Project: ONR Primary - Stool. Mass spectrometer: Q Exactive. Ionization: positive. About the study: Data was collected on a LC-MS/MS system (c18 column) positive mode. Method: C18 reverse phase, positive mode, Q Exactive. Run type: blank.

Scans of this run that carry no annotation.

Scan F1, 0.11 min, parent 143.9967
84.960, 100% | 122.019, 62% | 102.970, 17% | 120.023, 10% | 97.008, 5% | 121.966, 5%

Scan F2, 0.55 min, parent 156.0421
156.042, 100% | 74.097, 19% | 113.963, 19% | 72.937, 15% | 130.063, 12% | 131.974, 10% | 115.964, 8% | 90.948, 7% | 74.938, 3% | 73.938, 2% | 65.921, 2%

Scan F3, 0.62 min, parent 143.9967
84.960, 100% | 122.019, 56% | 102.970, 15% | 120.023, 13% | 97.007, 9%

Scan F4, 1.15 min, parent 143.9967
84.960, 100% | 122.019, 60% | 102.970, 16% | 120.023, 11% | 97.008, 5%

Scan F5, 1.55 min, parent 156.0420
156.042, 100% | 113.964, 20% | 74.097, 19% | 72.937, 18% | 130.063, 16% | 115.964, 12% | 90.948, 5% | 131.974, 4% | 133.974, 2% | 120.897, 2% | 125.010, 2% | 70.994, 2%

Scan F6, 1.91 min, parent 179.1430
179.143, 100% | 119.049, 16% | 155.974, 8% | 116.002, 4% | 58.065, 3% | 156.970, 3% | 74.964, 2%

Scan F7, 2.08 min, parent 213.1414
213.141, 100% | 145.043, 40% | 129.048, 30% | 195.131, 21% | 197.110, 11% | 131.027, 8% | 179.100, 8% | 147.022, 3% | 196.134, 2% | 149.940, 2%

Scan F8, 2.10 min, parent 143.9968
84.960, 100% | 122.019, 93% | 121.966, 23% | 102.970, 14% | 120.023, 10% | 97.008, 9% | 61.011, 8% | 95.016, 4% | 56.965, 3% | 62.929, 3% | 79.022, 3%

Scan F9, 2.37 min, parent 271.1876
271.188, 100% | 254.247, 40% | 230.248, 6% | 100.075, 5% | 87.049, 5%

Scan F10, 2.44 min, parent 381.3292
381.329, 100% | 145.043, 16% | 129.048, 9% | 306.992, 4% | 211.002, 4% | 116.119, 4% | 87.937, 4% | 100.878, 4% | 263.895, 4% | 77.018, 3% | 74.960, 3%

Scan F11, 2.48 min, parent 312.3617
312.362, 100% | 268.263, 13% | 57.070, 9% | 260.851, 6% | 155.142, 6%

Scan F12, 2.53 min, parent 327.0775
95.016, 100% | 327.076, 43% | 310.310, 37% | 77.005, 23% | 95.085, 13% | 262.876, 6% | 186.222, 5% | 81.070, 5% | 57.070, 5% | 109.101, 4% | 97.101, 4% | 252.892, 4% | 224.897, 4% | 128.833, 3% | 152.062, 3% | 71.086, 3%

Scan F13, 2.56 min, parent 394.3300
297.018, 100% | 240.956, 55% | 214.940, 54% | 394.330, 43% | 196.930, 21% | 298.021, 7% | 222.945, 6% | 371.096, 5% | 353.081, 4% | 283.962, 4% | 297.047, 4% | 313.820, 4% | 103.995, 4% | 292.736, 4% | 87.921, 3% | 70.997, 3% | 167.876, 3%

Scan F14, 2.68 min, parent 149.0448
121.028, 100% | 105.033, 47% | 123.964, 12% | 124.968, 10% | 65.039, 10%

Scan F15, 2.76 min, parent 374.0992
91.057, 100% | 287.007, 38% | 357.069, 37% | 73.047, 34% | 93.054, 19% | 288.007, 9% | 358.069, 9% | 286.010, 8% | 92.056, 5% | 270.978, 5% | 270.824, 5% | 143.877, 4% | 74.047, 4%

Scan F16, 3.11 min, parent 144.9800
121.966, 100% | 62.929, 17% | 103.955, 11%

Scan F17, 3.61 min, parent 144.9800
121.966, 100% | 62.929, 19% | 103.955, 12% | 120.965, 3% | 144.982, 3%

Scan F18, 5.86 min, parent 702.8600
226.951, 100% | 90.977, 57% | 158.964, 49% | 362.926, 14% | 147.007, 4% | 173.872, 4% | 310.317, 4% | 256.261, 3% | 201.975, 3%

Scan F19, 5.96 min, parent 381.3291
381.329, 100% | 129.048, 19% | 145.042, 16% | 363.319, 6% | 182.861, 4% | 221.132, 4% | 299.340, 4% | 136.942, 4%

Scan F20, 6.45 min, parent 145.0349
122.019, 100% | 121.966, 51% | 84.960, 19% | 62.929, 9% | 97.008, 7% | 103.955, 4%

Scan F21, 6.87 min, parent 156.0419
156.042, 100% | 113.964, 84% | 72.937, 67% | 131.974, 36% | 115.964, 28% | 90.948, 26% | 74.097, 16% | 130.063, 13% | 74.938, 12% | 114.965, 11% | 132.959, 11% | 142.967, 11% | 96.938, 9% | 73.938, 5% | 133.974, 5% | 132.977, 5% | 102.948, 4% | 140.951, 4% | 150.969, 3% | 108.958, 3% | 92.948, 3% | 114.948, 3% | 91.948, 3% | 112.052, 3% | 119.950, 3%

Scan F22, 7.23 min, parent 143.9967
84.960, 100% | 122.019, 57% | 102.970, 15% | 120.023, 11% | 97.007, 7% | 102.948, 7% | 121.966, 6%

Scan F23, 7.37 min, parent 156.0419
156.042, 100% | 113.964, 53% | 72.937, 33% | 131.974, 25% | 74.097, 20% | 115.964, 18% | 90.948, 16% | 74.938, 9% | 130.063, 8% | 114.966, 5% | 73.938, 5% | 132.959, 4% | 142.967, 4% | 96.938, 3% | 102.948, 3% | 96.969, 3% | 140.951, 2% | 83.930, 2% | 94.946, 2% | 92.949, 2%

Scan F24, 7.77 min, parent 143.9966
84.960, 100% | 122.019, 63% | 120.024, 12% | 102.970, 12% | 97.007, 8% | 121.966, 5% | 120.981, 5%

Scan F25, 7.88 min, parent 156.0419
156.042, 100% | 72.937, 37% | 113.963, 37% | 74.097, 22% | 115.964, 14% | 131.974, 13% | 90.947, 9% | 130.063, 8% | 73.938, 4% | 114.964, 3% | 142.966, 3% | 96.937, 3% | 132.975, 3% | 133.974, 2% | 132.958, 2% | 126.985, 2% | 150.946, 2% | 53.972, 2%

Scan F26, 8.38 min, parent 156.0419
156.042, 100% | 113.964, 40% | 72.937, 28% | 74.097, 17% | 90.947, 16% | 131.974, 16% | 115.964, 14% | 130.063, 13% | 114.966, 4% | 132.958, 4% | 132.976, 3% | 102.947, 3% | 133.975, 3% | 142.967, 2% | 112.052, 2% | 65.896, 2%

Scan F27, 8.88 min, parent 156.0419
156.042, 100% | 113.964, 46% | 72.937, 32% | 115.964, 17% | 74.097, 16% | 90.948, 14% | 130.063, 13% | 131.974, 13% | 114.965, 5% | 74.938, 4% | 133.975, 3% | 73.938, 3% | 94.024, 3% | 76.999, 2% | 66.005, 2%

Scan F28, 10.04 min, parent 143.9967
122.019, 100% | 84.960, 91% | 102.970, 15% | 120.023, 14% | 121.966, 11% | 97.007, 10% | 79.018, 6%

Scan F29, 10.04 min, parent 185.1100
84.960, 100% | 102.970, 10% | 162.007, 10% | 163.115, 7% | 116.001, 6% | 159.018, 6% | 87.866, 5% | 64.983, 5% | 111.840, 5% | 53.928, 4%

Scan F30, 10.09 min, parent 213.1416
213.141, 100% | 145.043, 38% | 129.048, 29% | 195.131, 23% | 197.110, 9% | 179.100, 8% | 131.027, 7% | 149.940, 4% | 147.022, 3% | 131.929, 1%

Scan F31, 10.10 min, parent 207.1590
84.960, 100% | 149.060, 13% | 165.114, 11% | 115.963, 11% | 143.996, 9%

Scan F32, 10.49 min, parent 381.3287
381.328, 100% | 145.043, 23% | 129.048, 21% | 363.321, 8% | 59.050, 5% | 214.871, 5% | 335.258, 5% | 125.023, 4% | 56.023, 4%

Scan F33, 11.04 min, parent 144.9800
121.966, 100% | 62.929, 19% | 103.955, 10%

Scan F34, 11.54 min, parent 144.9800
121.966, 100% | 62.929, 22% | 103.955, 12% | 120.965, 4%

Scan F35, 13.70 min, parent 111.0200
69.045, 100% | 87.004, 83% | 70.065, 55% | 83.060, 54% | 67.977, 43% | 53.892, 40%

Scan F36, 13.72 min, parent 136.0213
136.021, 100% | 109.076, 13% | 95.060, 4% | 94.065, 2% | 71.094, 2%

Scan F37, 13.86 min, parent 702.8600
226.951, 100% | 158.964, 74% | 90.977, 65% | 362.928, 8% | 151.936, 4% | 353.163, 4% | 241.187, 4%

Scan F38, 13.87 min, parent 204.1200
113.964, 100% | 131.974, 42% | 154.990, 7% | 72.937, 7% | 112.966, 5% | 122.071, 4%

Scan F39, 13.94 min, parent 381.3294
381.329, 100% | 129.048, 22% | 145.043, 13% | 80.948, 10% | 241.988, 6% | 92.882, 5%

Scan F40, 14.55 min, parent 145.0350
122.019, 100% | 121.966, 28% | 84.960, 17% | 97.008, 7% | 62.929, 6%

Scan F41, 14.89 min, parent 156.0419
156.042, 100% | 113.963, 70% | 72.937, 58% | 131.974, 27% | 90.948, 26% | 115.964, 22% | 74.096, 21% | 114.965, 13% | 130.063, 11% | 142.967, 11% | 73.938, 11% | 132.959, 10% | 74.938, 5% | 83.930, 5% | 96.938, 4% | 133.976, 4% | 119.951, 3% | 140.951, 3% | 102.948, 3% | 67.935, 3% | 115.942, 3% | 92.948, 3% | 138.961, 3% | 85.939, 3% | 92.938, 2% | 111.080, 2%

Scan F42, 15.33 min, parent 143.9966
84.960, 100% | 122.019, 66% | 102.970, 15% | 120.023, 12% | 97.007, 9% | 120.981, 5% | 78.997, 5%

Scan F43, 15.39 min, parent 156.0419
156.042, 100% | 113.964, 63% | 72.937, 53% | 131.974, 25% | 115.964, 22% | 90.948, 22% | 74.097, 18% | 130.063, 13% | 114.966, 12% | 73.938, 4% | 132.959, 3% | 74.938, 3% | 76.096, 3% | 113.847, 3% | 84.938, 3%
